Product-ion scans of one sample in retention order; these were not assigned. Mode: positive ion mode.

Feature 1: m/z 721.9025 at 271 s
STRONG [over 20%]: m/z 89.0605	133.0862	177.1129	718.3834	718.8834	721.8935
WEAK [up to 20%]: m/z 87.0462	137.0600	261.1316	287.1483	305.1559	331.1754	349.1836	375.2027	393.2108	437.2372	481.2634	525.2900	569.3171	613.3417	719.3864	719.8898

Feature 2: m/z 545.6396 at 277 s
STRONG [over 20%]: m/z 89.0597	111.0448	133.0857	144.0770	177.1147	217.1099	261.1293	305.1581	349.1854	393.2112	437.2365	481.2632	482.2680	489.2460	525.2880
WEAK [up to 20%]: m/z 87.0422	438.2383	479.2488	526.2937

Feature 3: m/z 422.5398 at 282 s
STRONG [over 20%]: m/z 131.0022	149.0132	167.0228
WEAK [up to 20%]: m/z 112.9971

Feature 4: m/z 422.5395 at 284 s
STRONG [over 20%]: m/z 131.0010	149.0137
WEAK [up to 20%]: m/z 112.9939	158.9963	167.0240	377.0101	393.9701	403.1647

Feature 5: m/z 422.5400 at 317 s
STRONG [over 20%]: m/z 131.0017	149.0131	297.4933
WEAK [up to 20%]: m/z 167.0219

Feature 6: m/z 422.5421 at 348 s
STRONG [over 20%]: m/z 112.9934	131.0018	149.0127	167.0239
WEAK [up to 20%]: m/z 98.9756

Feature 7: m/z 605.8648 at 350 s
STRONG [over 20%]: m/z 171.1389
WEAK [up to 20%]: m/z 89.0614	127.1142	133.0835	172.1407	177.1116	217.1053	261.1312	376.2109	393.2076

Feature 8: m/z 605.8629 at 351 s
STRONG [over 20%]: m/z 171.1389
WEAK [up to 20%]: m/z 89.0600	111.0426	127.1134	133.0868	155.0698	172.1413	177.1151	305.1585	393.2164	437.2466

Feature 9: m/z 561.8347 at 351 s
STRONG [over 20%]: m/z 171.1398
WEAK [up to 20%]: m/z 127.1114	133.0858	172.1424	173.1447	199.0998	225.1137	393.2130	467.2361

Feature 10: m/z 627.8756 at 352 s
STRONG [over 20%]: m/z 171.1388
WEAK [up to 20%]: m/z 89.0607	127.1143	133.0855	172.1438	177.1123	221.1441	287.1476	375.1996	393.2114	437.2384	624.0390	625.0411

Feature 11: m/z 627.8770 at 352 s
STRONG [over 20%]: m/z 171.1395
WEAK [up to 20%]: m/z 89.0606	111.0436	127.1134	133.0872	155.0719	172.1409	177.1130	243.1265	393.2100	481.2642	625.0439

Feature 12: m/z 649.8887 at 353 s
STRONG [over 20%]: m/z 171.1391
WEAK [up to 20%]: m/z 89.0603	127.1100	133.0863	137.0580	155.0711	172.1417	177.1137	199.0992	243.1237	287.1505	305.1562	337.1076	349.1829	437.2373

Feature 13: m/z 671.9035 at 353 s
STRONG [over 20%]: m/z 171.1395
WEAK [up to 20%]: m/z 89.0599	127.1112	133.0865	172.1409	177.1149	261.1298	311.1379	331.1783	349.1830	375.2079	393.2153	437.2366	481.2690	525.3026

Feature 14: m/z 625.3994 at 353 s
STRONG [over 20%]: m/z 622.0325	623.0354
WEAK [up to 20%]: m/z 171.1395	477.9916	540.0094	558.0225

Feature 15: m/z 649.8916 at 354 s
STRONG [over 20%]: m/z 171.1393
WEAK [up to 20%]: m/z 89.0603	111.0450	127.1113	133.0876	155.0694	172.1430	177.1116	199.0991	287.1517	337.1067	393.2153	437.2375

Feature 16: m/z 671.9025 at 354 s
STRONG [over 20%]: m/z 171.1392
WEAK [up to 20%]: m/z 89.0614	127.1122	133.0873	172.1408	177.1133	243.1217	393.2125	437.2394	481.2640

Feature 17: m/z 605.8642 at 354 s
STRONG [over 20%]: m/z 171.1398
WEAK [up to 20%]: m/z 89.0616	127.1133	133.0866	172.1429	177.1126	243.1241	331.1757	603.3404

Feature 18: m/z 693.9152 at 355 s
STRONG [over 20%]: m/z 171.1394
WEAK [up to 20%]: m/z 87.0452	89.0600	127.1116	133.0863	137.0608	155.0711	172.1436	177.1134	199.0985	243.1252	287.1488	305.1592	343.2130	349.1897	393.2087	437.2392	481.2641

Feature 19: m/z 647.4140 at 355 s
STRONG [over 20%]: m/z 171.1395
WEAK [up to 20%]: m/z 89.0607	127.1126	133.0873	172.1428	177.1121	287.1489	393.2099

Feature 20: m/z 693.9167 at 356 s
STRONG [over 20%]: m/z 171.1398
WEAK [up to 20%]: m/z 89.0606	127.1127	133.0865	172.1415	177.1136	691.3903

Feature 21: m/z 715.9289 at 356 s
STRONG [over 20%]: m/z 171.1396
WEAK [up to 20%]: m/z 89.0602	127.1125	133.0864	172.1423	177.1138	419.2305	481.2668	525.2963

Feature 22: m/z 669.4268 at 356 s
STRONG [over 20%]: m/z 171.1395	622.0325
WEAK [up to 20%]: m/z 89.0613	127.1123	133.0869	172.1415	177.1129	331.1810

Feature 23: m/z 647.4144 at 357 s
STRONG [over 20%]: m/z 171.1392
WEAK [up to 20%]: m/z 89.0599	127.1132	133.0862	172.1433	177.1152	243.1257	287.1487	337.1025	349.1891	437.2371	494.1894

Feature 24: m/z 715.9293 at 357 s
STRONG [over 20%]: m/z 171.1392
WEAK [up to 20%]: m/z 89.0609	133.0864	172.1413	177.1124	287.1488	305.1609	331.1733	437.2401	481.2642

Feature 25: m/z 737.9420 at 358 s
STRONG [over 20%]: m/z 171.1389
WEAK [up to 20%]: m/z 89.0611	133.0866	172.1433	177.1118	239.1499	331.1821	375.2024	437.2384	481.2643	644.0143	735.4225	736.4198

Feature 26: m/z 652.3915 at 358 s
STRONG [over 20%]: m/z 171.1395
WEAK [up to 20%]: m/z 89.0610	127.1108	133.0869	172.1424	337.1075	649.3570	649.8613	650.3644

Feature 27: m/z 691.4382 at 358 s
STRONG [over 20%]: m/z 171.1395
WEAK [up to 20%]: m/z 89.0611	127.1117	133.0856	172.1415	177.1126

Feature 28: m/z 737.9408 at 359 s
STRONG [over 20%]: m/z 171.1394
WEAK [up to 20%]: m/z 89.0609	127.1125	133.0868	172.1431	177.1125	735.4185	736.4203

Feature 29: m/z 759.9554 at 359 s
STRONG [over 20%]: m/z 133.0866	171.1392
WEAK [up to 20%]: m/z 89.0610	172.1427	177.1138	437.2373	481.2681

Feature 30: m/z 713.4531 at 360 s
STRONG [over 20%]: m/z 171.1388
WEAK [up to 20%]: m/z 89.0606	127.1117	133.0871	172.1428	177.1138	199.0979	437.2381	481.2706

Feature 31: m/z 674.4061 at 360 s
STRONG [over 20%]: m/z 171.1399
WEAK [up to 20%]: m/z 89.0602	127.1116	133.0871	172.1432	177.1140	199.0973	305.1617	603.3370	607.3762	651.3979	671.3746	671.8704	672.3814

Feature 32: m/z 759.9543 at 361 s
STRONG [over 20%]: m/z 171.1393
WEAK [up to 20%]: m/z 89.0595	127.1122	133.0874	172.1407	177.1140	184.0739	331.1794	607.3669

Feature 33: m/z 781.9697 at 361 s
STRONG [over 20%]: m/z 171.1395
WEAK [up to 20%]: m/z 89.0601	127.1132	133.0878	172.1418	177.1110	349.1884	779.4440	780.4470

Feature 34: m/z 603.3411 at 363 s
STRONG [over 20%]: m/z 171.1388	603.3389
WEAK [up to 20%]: m/z 133.0885	465.1867	525.3017	558.2882

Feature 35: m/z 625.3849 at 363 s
STRONG [over 20%]: m/z 622.0329	623.0364
WEAK [up to 20%]: m/z 171.1399	477.9915	540.0096	558.0203

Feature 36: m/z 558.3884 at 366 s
STRONG [over 20%]: m/z 171.1391	172.1426
WEAK [up to 20%]: m/z 133.0868	555.3014	555.8054	556.3096

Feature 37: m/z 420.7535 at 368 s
STRONG [over 20%]: m/z 171.1396
WEAK [up to 20%]: m/z 89.0606	111.0459	127.1141	131.0018	133.0876	139.0543	149.0141	167.0239	172.1420	189.0470	201.1142	216.0834	233.0711	238.0986	277.1012	304.1502

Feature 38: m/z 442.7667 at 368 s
STRONG [over 20%]: m/z 171.1395
WEAK [up to 20%]: m/z 89.0601	99.0433	127.1119	155.0711	172.1416

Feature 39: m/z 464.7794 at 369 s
STRONG [over 20%]: m/z 171.1393
WEAK [up to 20%]: m/z 89.0610	99.0450	127.1119	133.0859	172.1418

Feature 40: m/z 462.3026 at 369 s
STRONG [over 20%]: m/z 171.1392
WEAK [up to 20%]: m/z 89.0622	99.0466	127.1133	133.0838	172.1427

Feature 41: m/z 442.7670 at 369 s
STRONG [over 20%]: m/z 171.1397
WEAK [up to 20%]: m/z 89.0606	127.1127	131.0031	172.1429	265.9815

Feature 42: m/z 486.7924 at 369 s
STRONG [over 20%]: m/z 171.1395
WEAK [up to 20%]: m/z 89.0618	133.0870	155.0711	172.1429

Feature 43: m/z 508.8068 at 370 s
STRONG [over 20%]: m/z 171.1395
WEAK [up to 20%]: m/z 89.0607	99.0454	111.0454	127.1123	133.0868	172.1427

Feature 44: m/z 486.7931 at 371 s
STRONG [over 20%]: m/z 171.1400
WEAK [up to 20%]: m/z 127.1124	133.0851	172.1420	305.1558

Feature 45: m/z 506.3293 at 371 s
STRONG [over 20%]: m/z 171.1396
WEAK [up to 20%]: m/z 89.0609	99.0458	127.1162	172.1413	177.1124	287.1473

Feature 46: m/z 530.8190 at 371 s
STRONG [over 20%]: m/z 171.1394
WEAK [up to 20%]: m/z 99.0430	133.0871	172.1422

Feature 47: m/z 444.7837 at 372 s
STRONG [over 20%]: m/z 171.1392
WEAK [up to 20%]: m/z 89.0604	109.1009	172.1416	174.0779

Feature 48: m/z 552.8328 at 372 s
STRONG [over 20%]: m/z 171.1403
WEAK [up to 20%]: m/z 87.0451	89.0630	133.0893	172.1425	440.5056

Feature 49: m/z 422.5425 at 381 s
STRONG [over 20%]: m/z 112.9922	131.0010	149.0144
WEAK [up to 20%]: m/z 98.9768

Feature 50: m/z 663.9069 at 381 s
STRONG [over 20%]: m/z 199.1710	622.0331
WEAK [up to 20%]: m/z 87.0467	89.0614	95.0860	133.0872	155.0729	155.1477	177.1138	200.1746	243.1267	261.1342	287.1499	305.1592	393.2118	437.2472	481.2682	525.2858	566.3436	609.3142	623.0422

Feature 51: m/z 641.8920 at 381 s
STRONG [over 20%]: m/z 199.1719
WEAK [up to 20%]: m/z 89.0609	133.0875	140.0697	152.0707	155.1426	170.0841	177.1122	188.0927	200.1742	206.1034	243.1218	287.1557	331.1752	335.2598	336.2638	371.2326	393.2106	437.2460	481.2710	554.2893	555.2911

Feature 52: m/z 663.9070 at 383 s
STRONG [over 20%]: m/z 199.1715
WEAK [up to 20%]: m/z 89.0613	133.0866	152.0727	155.0728	155.1421	177.1139	188.0935	200.1764	287.1529	359.2624	360.2636	393.2150	419.2304	437.2336	481.2677	578.2928	622.0342	623.0366

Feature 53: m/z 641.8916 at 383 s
STRONG [over 20%]: m/z 199.1705
WEAK [up to 20%]: m/z 89.0598	95.0495	111.0455	113.0601	133.0880	155.0695	155.1441	177.1144	188.0923	200.1754	243.1242	261.1325	287.1538	331.1770	335.2580	638.4233	639.4267

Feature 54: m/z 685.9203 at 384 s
STRONG [over 20%]: m/z 199.1714
WEAK [up to 20%]: m/z 89.0610	133.0860	155.0742	155.1440	177.1120	200.1753	217.1078	243.1238	393.2112	437.2447	481.2630	682.4509	683.4456

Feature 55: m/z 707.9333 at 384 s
STRONG [over 20%]: m/z 133.0863	199.1711
WEAK [up to 20%]: m/z 89.0615	155.1443	177.1137	200.1758	375.2039	393.2118	437.2411	481.2661	525.2860

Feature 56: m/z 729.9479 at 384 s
STRONG [over 20%]: m/z 199.1709
WEAK [up to 20%]: m/z 89.0605	133.0870	155.1443	177.1142	200.1752	243.1248	331.1785	437.2380	481.2665	525.2977	726.4759

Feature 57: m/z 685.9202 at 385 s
STRONG [over 20%]: m/z 199.1706
WEAK [up to 20%]: m/z 89.0612	133.0867	155.0714	155.1442	177.1139	200.1743	437.2379

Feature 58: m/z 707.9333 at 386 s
STRONG [over 20%]: m/z 199.1711
WEAK [up to 20%]: m/z 87.0452	89.0608	133.0864	155.1441	177.1130	200.1744	243.1268	349.1860	437.2382	481.2668

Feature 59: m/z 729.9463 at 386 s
STRONG [over 20%]: m/z 199.1711
WEAK [up to 20%]: m/z 89.0609	133.0877	155.1443	177.1131	200.1746	375.2068	393.2094	481.2649

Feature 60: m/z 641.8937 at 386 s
STRONG [over 20%]: m/z 199.1707
WEAK [up to 20%]: m/z 89.0608	133.0875	155.1437	177.1132	200.1746	287.1531	331.1786	437.2427

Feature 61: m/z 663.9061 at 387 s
STRONG [over 20%]: m/z 199.1710
WEAK [up to 20%]: m/z 89.0604	133.0870	155.1446	177.1151	200.1745	375.2079	622.0373

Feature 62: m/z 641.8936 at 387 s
STRONG [over 20%]: m/z 199.1707
WEAK [up to 20%]: m/z 89.0610	133.0876	155.1431	177.1129	200.1750	243.1238	287.1513

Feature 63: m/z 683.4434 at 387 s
STRONG [over 20%]: m/z 199.1712
WEAK [up to 20%]: m/z 89.0608	133.0870	155.0720	155.1442	177.1150	200.1757	287.1516

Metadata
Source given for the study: food metagenome
Acquired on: maXis
Preparation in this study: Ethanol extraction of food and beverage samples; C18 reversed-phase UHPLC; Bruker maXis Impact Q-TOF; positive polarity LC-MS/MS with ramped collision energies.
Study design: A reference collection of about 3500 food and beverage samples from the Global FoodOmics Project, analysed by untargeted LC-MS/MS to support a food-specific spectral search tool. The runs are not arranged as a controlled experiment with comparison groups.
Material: food and beverage
Extract: ethanol
Method: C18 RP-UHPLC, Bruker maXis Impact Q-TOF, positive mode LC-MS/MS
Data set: Global Foodomics dataset 3500
Tags: food
Accession: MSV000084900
